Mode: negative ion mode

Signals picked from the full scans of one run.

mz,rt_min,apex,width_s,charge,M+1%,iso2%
694.005,2.27,3.5e1,2,-,-,-
1136.166,2.27,3.3e1,4,-,-,-
191.998,2.27,2.6e1,4,-,-,-
1217.107,2.27,2.6e1,2,-,-,-
791.012,2.27,1.7e1,5,-,-,-
1240.067,2.27,1.6e1,3,-,-,-
247.841,2.27,1.6e1,3,-,-,-
1253.036,2.28,5.6e1,3,-,-,-
176.003,2.28,4.7e1,5,-,-,-
987.093,2.28,3.3e1,3,-,-,-
404.030,2.28,2.8e1,4,-,-,-
1255.025,2.28,2.7e1,2,-,-,-
115.022,2.28,2.1e1,5,-,-,-
406.054,2.28,1.9e1,5,-,-,-
1270.077,2.28,1.5e1,5,-,-,-
1184.048,2.29,6.7e1,5,1,55,-
1140.127,2.29,5.7e1,3,-,-,-
1183.064,2.29,5.2e1,4,-,-,-
176.000,2.29,3.6e1,5,-,-,-
128.931,2.29,3.5e1,6,-,-,-
808.010,2.29,1.6e1,4,-,-,-
894.987,2.29,1.5e1,4,-,-,-
794.011,2.30,5.7e1,5,1,66,-
346.819,2.30,3.0e1,5,-,-,-
1016.185,2.30,1.2e1,4,-,-,-
1187.044,2.31,1.7e1,3,-,-,-
803.001,2.32,5.3e1,7,-,-,-
282.972,2.32,9.1e0,5,-,-,-
522.922,2.33,4.6e1,6,-,-,-
345.916,2.33,4.5e1,3,-,-,-
538.114,2.33,1.4e1,5,-,-,-
727.047,2.33,1.4e1,2,-,-,-
835.964,2.33,1.1e1,3,-,-,-
687.992,2.33,1.1e1,2,-,-,-
611.149,2.33,3.3e1,3,-,-,-
424.958,2.33,3.1e1,5,-,-,-
116.928,2.33,3.0e1,21,-,-,-
137.009,2.34,4.6e1,7,-,-,-
1069.228,2.34,4.1e1,3,-,-,-
414.009,2.34,2.5e1,4,-,-,-
